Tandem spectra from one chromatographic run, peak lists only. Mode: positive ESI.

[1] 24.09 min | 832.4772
mass/charge  Relative
195.1554     100.0
227.1721     7.0
281.1695     21.2
355.3022     74.5
356.1751     8.3
405.4607     5.8
429.1095     7.0
484.4954     9.2
503.4186     11.4
565.8093     13.1
573.5480     7.4
577.6774     7.0
604.7036     6.9
621.6294     7.0
622.7434     17.0
633.1035     9.3
647.8633     18.9
659.6316     33.1
673.5417     9.2
678.1729     11.0
688.6425     8.6
691.9941     13.3
697.7542     7.1
698.6731     9.1
719.8300     33.2
720.8940     33.2
728.7108     6.7
736.8439     6.2
770.9259     7.2
783.3792     6.1
784.8457     9.0
792.1868     25.1
800.8959     5.9
814.8866     63.1
816.1140     7.0
823.6663     20.0

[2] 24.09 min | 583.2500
mass/charge  Relative
147.1166     8.1
148.1201     4.9
239.0466     7.2
240.0502     4.6
295.1091     2.7
296.1124     3.1
337.0235     36.9
338.0268     24.1
339.0281     5.0
393.0858     38.5
394.0891     45.0
395.0909     8.5
469.1171     8.4
470.1206     22.5
471.1227     5.3
525.1796     15.0
526.1833     100.0
527.1859     23.6
583.2487     33.6

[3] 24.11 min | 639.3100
mass/charge  Relative
337.0224     2.9
338.0282     2.4
339.0281     2.2
393.0852     3.9
394.0886     7.8
395.0909     6.8
471.1235     2.4
525.1760     2.1
526.1837     11.5
527.1853     30.7
582.2454     22.0
583.2484     100.0
639.3106     16.0

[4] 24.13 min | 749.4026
mass/charge  Relative
459.5251     7.6
488.9218     16.8
489.7723     8.9
502.6669     8.8
507.7835     15.3
519.5638     11.0
534.6844     21.4
555.7709     12.9
559.6321     8.4
575.8162     13.7
591.7105     18.5
595.7310     13.1
599.7858     9.7
611.6973     7.5
619.8038     11.3
621.7433     10.5
623.1366     8.6
634.8405     12.9
636.0508     18.0
636.8442     100.0
637.6989     39.7
645.7794     13.0
651.8613     25.6
656.4557     12.5
657.8074     10.8
686.9067     7.5
689.8552     9.5
692.8666     12.8
693.7759     9.4
703.9702     26.3
710.1066     18.1
719.9364     12.1
721.7856     17.1
730.7511     30.1
731.6561     61.0
732.2993     36.0

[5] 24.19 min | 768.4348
mass/charge  Relative
215.2075     9.1
283.3119     23.7
385.0172     9.2
476.5003     10.7
507.1671     9.9
515.5060     8.2
517.7195     18.1
528.5298     8.1
544.8804     15.2
563.2644     8.3
567.5452     29.9
568.5962     16.4
595.5657     41.6
620.8115     9.7
622.4045     11.3
627.8821     32.5
637.4276     45.0
639.6938     8.7
656.6709     31.5
660.4679     13.0
681.5546     10.5
705.3713     23.9
708.8149     12.6
709.6989     9.7
710.8171     18.1
718.5546     16.2
719.1600     13.3
722.7896     20.0
733.0077     16.6
733.9187     29.3
736.7676     19.8
742.2911     16.6
744.0304     15.6
750.7871     100.0
751.7371     80.0
752.7450     10.1

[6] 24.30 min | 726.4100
mass/charge  Relative
364.3469     10.4
533.6503     8.1
605.6260     7.2
610.6014     100.0
611.6608     54.5
613.7151     9.7
614.7480     16.6
618.1697     10.0
621.4648     6.5
627.8440     32.1
628.7904     27.7
637.5271     24.3
638.8596     7.8
639.7256     6.5
651.3313     6.9
652.6173     9.3
659.5502     7.9
663.0869     8.8
663.9795     10.6
665.8594     9.2
666.7008     24.4
667.7281     24.5
668.6318     11.2
669.5787     12.9
674.7737     7.3
677.6854     34.6
681.7465     7.3
691.7817     16.1
692.7151     22.2
693.7560     12.6
694.6611     9.8
699.5355     18.4
707.6750     20.6
708.6958     35.1
709.6244     33.3
716.4696     11.8

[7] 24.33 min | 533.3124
mass/charge  Relative
101.9615     5.9
117.0698     9.2
265.1756     11.5
295.8138     6.5
377.3007     39.3
378.3033     23.2
378.9341     5.9
392.3255     12.7
419.1992     6.6
419.3039     15.9
420.3039     100.0
421.3057     27.9
465.0208     6.3
468.2478     6.0
526.1675     12.2

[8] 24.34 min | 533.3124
mass/charge  Relative
265.3328     3.5
378.4424     9.1
379.4328     3.7
413.2814     3.3
419.3973     19.5
420.4297     100.0
421.4445     30.6
460.5325     3.8
473.4803     3.9
475.4903     4.2
476.3936     2.2
477.4736     3.6
487.4922     2.8
501.5222     2.5
514.5887     8.5
515.5366     19.2
516.5995     5.9
517.6669     3.5

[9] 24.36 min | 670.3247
mass/charge  Relative
195.1297     3.2
196.2035     5.9
557.6316     3.5
558.5710     2.3
594.7402     2.6
597.4438     59.1
610.6891     4.2
611.6421     5.1
612.6178     2.3
613.5389     10.6
614.5363     7.1
638.6005     6.0
639.7593     5.3
640.6132     7.6
651.7259     3.4
653.4431     100.0
654.5601     2.5

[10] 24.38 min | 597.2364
mass/charge  Relative
147.1164     3.6
205.1580     5.9
239.0461     3.0
255.0411     2.5
295.1081     2.2
337.0233     3.6
353.0178     26.3
393.0855     5.2
409.0801     29.4
485.1114     21.5
511.3709     4.7
512.3743     15.2
513.3790     2.3
541.1736     92.4
597.2359     100.0

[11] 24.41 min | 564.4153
mass/charge  Relative
424.4827     2.0
480.5734     100.0
481.7762     2.3
508.5742     41.2
546.6385     4.5

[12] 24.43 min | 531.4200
mass/charge  Relative
265.3189     2.3
377.3894     11.2
419.3998     100.0
420.0342     5.9
513.5525     7.4
516.5845     4.7

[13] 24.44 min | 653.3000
mass/charge  Relative
102.0921     2.6
149.0961     4.6
163.1114     2.8
181.0254     6.4
184.0729     2.5
205.1581     25.8
283.1105     2.6
307.1706     2.0
313.1196     4.0
337.0225     16.5
348.2390     2.0
356.2287     2.5
369.1813     23.3
393.0853     26.7
409.0818     2.7
481.3574     2.6
485.1118     14.0
510.3674     7.4
511.3725     5.8
541.1717     72.5
564.4164     5.6
565.4171     22.6
566.4240     5.4
578.9333     2.1
595.4222     3.9
597.2328     100.0
653.2947     25.0

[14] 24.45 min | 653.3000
mass/charge  Relative
541.3474     11.4
564.6556     5.2
565.6123     32.9
566.5894     8.1
594.6501     6.5
595.6508     5.9
597.4274     100.0
598.1187     3.9
635.6382     4.0

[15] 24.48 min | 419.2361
mass/charge  Relative
117.0953     28.3
181.2283     2.5
193.1755     15.9
219.1724     6.2
221.1575     43.8
222.0446     2.0
297.2321     100.0
297.9375     5.9
323.2290     2.3
341.2961     2.0
363.2628     5.9
401.3748     9.4

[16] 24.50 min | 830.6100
mass/charge  Relative
90.0631      3.1
133.0856     22.0
134.0890     5.9
177.1116     3.6
283.2620     2.9
309.2783     96.4
310.2814     100.0
311.2846     47.2
354.3077     2.0

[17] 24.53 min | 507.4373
mass/charge  Relative
283.2896     26.5
395.4430     100.0
396.3201     3.2
447.4575     4.4
448.4214     2.3
489.5421     3.7

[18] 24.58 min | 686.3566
mass/charge  Relative
199.1619     6.0
343.3556     3.0
355.2614     4.1
357.2844     3.0
429.2882     7.3
430.3035     8.8
431.2485     22.8
432.2910     2.5
546.5775     13.4
570.6345     2.2
571.6584     2.9
573.6479     7.0
574.6661     5.4
598.6763     2.1
599.8444     2.2
600.7295     2.2
610.7335     2.0
612.7551     3.3
623.8214     2.7
625.7543     2.1
627.6689     2.7
628.6878     4.7
640.7257     2.7
641.6434     3.7
646.8020     2.6
651.8366     2.3
653.4857     2.1
654.5546     2.8
667.8303     3.7
668.8523     13.0
669.5854     100.0
670.6088     2.5
677.3477     2.7
678.2260     21.9

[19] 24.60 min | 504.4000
mass/charge  Relative
237.2322     5.5
263.2107     2.3
392.4679     100.0
393.3484     6.1
431.5184     7.4
461.4564     7.0
468.7160     2.3
475.6754     2.0
476.6661     4.4
487.5441     5.1
489.6507     5.3
495.7700     2.5

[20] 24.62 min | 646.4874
mass/charge  Relative
422.4771     8.0
475.5584     9.1
492.5327     7.2
518.6037     2.7
533.6873     5.1
534.5487     100.0
535.2552     4.5
541.6323     10.0
574.6472     3.4
599.6823     19.9
628.5691     2.4
631.6557     21.4

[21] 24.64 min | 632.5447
mass/charge  Relative
254.1720     8.4
366.2967     2.5
408.2947     100.0
478.4221     3.2
520.4197     62.4
632.5454     75.0

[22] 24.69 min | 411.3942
mass/charge  Relative
149.1712     9.3
151.1970     6.2
187.1143     8.8
217.1938     9.6
221.2159     11.6
225.0635     11.6
267.3340     11.6
293.3522     12.4
297.2610     9.2
327.3781     6.2
340.7222     5.7
351.3680     23.5
352.3973     14.4
353.4171     17.8
354.3105     12.7
355.3766     100.0
356.4198     7.9
366.6671     17.3
367.7675     6.6
369.4052     8.2
382.6870     7.2
383.4692     7.0
392.6774     23.8
403.1687     8.3

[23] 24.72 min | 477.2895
mass/charge  Relative
235.2563     2.5
245.2177     2.1
253.2888     2.8
269.3138     3.2
301.1977     2.2
309.3470     2.1
347.3528     4.0
355.3987     3.1
357.3260     18.2
361.4178     4.0
364.4338     16.1
365.3834     100.0
366.1671     5.2
373.3253     14.2
375.4178     2.7
377.4365     3.5
389.4271     4.0
404.4165     2.9
413.8346     3.0
416.6987     2.7
419.4366     11.0
420.4472     16.7
421.4468     16.6
431.4854     7.0
432.4708     4.6
435.4376     4.0
449.4977     2.6
459.5124     83.3
460.3836     13.0

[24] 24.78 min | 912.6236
mass/charge  Relative
303.2795     2.7
431.4772     5.4
469.6573     2.5
475.5138     6.0
487.4843     5.8
531.6367     3.2
575.5452     2.1
669.6924     4.3
670.6566     2.2
799.8757     2.7
800.9019     4.3
840.0215     2.6
894.6575     6.7
895.8539     100.0

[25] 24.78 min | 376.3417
mass/charge  Relative
113.0595     47.8
131.0700     41.8
136.0757     24.2
292.2016     28.4
293.1854     100.0
302.1857     98.9
358.2467     40.1

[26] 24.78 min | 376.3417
mass/charge  Relative
113.0871     41.8
123.0779     2.3
127.1068     3.3
131.0657     100.0
136.1505     2.3
137.1636     2.4
167.2184     2.1
255.2182     2.2
293.2957     9.3
302.3360     7.6
320.3390     5.0
358.4091     37.0
359.3834     6.1

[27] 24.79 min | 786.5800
mass/charge  Relative
90.0628      2.6
117.0543     3.9
133.0855     13.1
134.0889     3.1
177.1110     2.5
184.0729     100.0
283.2624     11.0
309.2780     69.1
310.2812     71.7
311.2843     40.9

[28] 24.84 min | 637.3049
mass/charge  Relative
147.1166     2.0
239.0461     2.0
337.0228     6.5
393.0852     18.2
469.1161     4.3
525.1790     37.5
581.2410     100.0
637.3010     19.7

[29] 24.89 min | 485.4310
mass/charge  Relative
231.0285     4.3
285.3531     3.0
353.3849     4.5
359.4140     9.5
363.4235     19.4
365.4366     4.9
368.6542     2.9
381.4328     3.1
387.3852     3.9
389.4520     3.3
397.3427     3.4
400.4191     5.5
401.4065     5.9
411.4459     9.1
413.4739     3.0
422.6825     12.8
424.5050     4.8
425.5058     16.3
428.5143     3.7
429.5161     27.1
438.5228     6.5
440.5274     15.9
441.5187     6.3
450.4881     6.1
453.5192     6.8
455.6770     4.3
456.6555     3.1
457.5317     3.3
467.5515     100.0
468.4934     26.4
475.9525     4.3
476.8332     3.9

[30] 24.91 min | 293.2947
mass/charge  Relative
113.1335     20.8
135.1772     21.7
139.1285     34.8
141.1733     15.4
149.1719     34.3
151.1604     33.4
153.1978     22.1
154.1779     18.3
164.1235     32.1
165.1905     43.1
166.1693     23.3
168.9611     14.7
175.1528     13.3
191.2184     100.0
193.2123     21.3
194.9929     34.3
195.8823     12.3
207.2644     25.4
233.2808     28.9
235.2978     66.5
237.2580     57.2
247.2883     35.0

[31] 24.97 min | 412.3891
mass/charge  Relative
167.1299     12.6
193.2004     29.1
205.2586     5.2
217.1925     14.0
219.2736     6.7
245.2598     4.0
257.2883     24.9
291.3247     13.0
309.3348     23.2
321.3934     7.1
335.3711     100.0
349.7056     4.1
357.4010     58.3
358.3029     4.1
369.4357     7.3
376.7060     4.0
380.9980     4.6
385.4525     8.1

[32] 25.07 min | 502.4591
mass/charge  Relative
140.1843     39.1
140.8229     7.3
348.6798     3.6
359.4049     5.8
364.3877     15.6
365.2539     5.5
391.4168     28.4
392.4637     5.5
401.4809     3.3
404.4456     5.3
414.4933     3.3
415.4603     3.8
417.6826     5.0
425.5131     3.7
428.6507     3.4
439.6527     20.5
443.4942     4.1
444.6942     15.2
446.4330     25.1
455.7146     3.2
456.7643     6.3
457.5054     29.3
458.3973     3.6
459.5059     9.6
466.7083     8.2
467.5247     10.6
472.5076     3.2
474.3584     3.9
479.9878     3.3
483.6722     22.2
484.5864     89.0
485.5352     100.0
486.5104     6.0
493.3195     4.0
494.1911     7.6

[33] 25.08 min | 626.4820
mass/charge  Relative
415.4510     2.4
514.5253     13.3
608.6890     7.3
609.6459     100.0

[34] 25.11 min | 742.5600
mass/charge  Relative
90.0630      2.8
117.0544     2.1
133.0856     18.8
134.0889     5.6
177.1114     2.2
184.0732     2.3
283.2628     8.2
309.2783     90.2
310.2814     100.0
311.2844     61.4

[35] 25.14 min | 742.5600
mass/charge  Relative
630.7881     2.1
724.8021     14.7
725.7745     100.0
726.6479     2.1

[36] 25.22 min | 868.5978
mass/charge  Relative
243.3024     2.2
331.3772     2.1
359.4127     4.5
369.4446     2.8
381.3088     2.3
431.4508     7.8
475.5513     5.3
487.5211     10.1
519.5878     2.3
526.6538     2.4
531.5328     5.8
644.6984     5.7
661.8369     2.3
667.3819     2.1
669.7621     2.2
681.7395     2.1
683.9244     6.5
755.9271     4.1
756.8463     21.3
768.9833     2.3
781.8376     4.3
783.8158     5.0
807.7885     4.0
828.1604     2.3
833.7356     2.1
850.1882     3.4
851.2334     24.5
851.8741     100.0

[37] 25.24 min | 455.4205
mass/charge  Relative
140.1754     100.0
140.9547     6.2
323.3747     2.5
333.3841     3.1
368.6600     4.4
395.4529     8.0
396.4851     2.3
398.4889     2.6
399.4254     22.1
409.6543     9.7
413.4451     4.1
439.4348     8.3
440.2314     2.1

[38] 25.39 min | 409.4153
mass/charge  Relative
109.1179     3.2
140.1523     100.0
149.1559     6.9
233.1360     2.9
253.2204     3.3
267.2968     2.7
287.3331     12.6
333.2823     3.1
339.3669     2.4
349.3324     6.5
353.3833     13.7
392.4841     24.3
393.1629     2.0

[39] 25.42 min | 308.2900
mass/charge  Relative
154.1551     8.2
178.2292     45.9
179.0859     9.4
194.2209     52.4
206.2247     100.0
207.1121     9.6
208.2314     36.0
211.1902     8.6
288.8202     11.8
291.3305     56.2

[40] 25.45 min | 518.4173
mass/charge  Relative
149.1410     5.1
209.2484     4.6
332.3044     2.5
346.4221     2.6
406.4098     100.0
407.0209     8.2
441.4090     7.2
455.4522     3.3
459.5057     4.9
462.4542     3.5
472.4806     2.5
473.4986     6.2
482.7119     2.6
499.5984     3.2
500.5693     21.1
501.5043     17.6
509.9468     2.6

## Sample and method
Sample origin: Homo sapiens
MS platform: LTQ Orbitrap Velos
Method: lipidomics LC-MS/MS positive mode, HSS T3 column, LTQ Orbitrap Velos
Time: 48 h
Treatment: icMERS-CoV infection
Material: primary human airway epithelial cells
Project: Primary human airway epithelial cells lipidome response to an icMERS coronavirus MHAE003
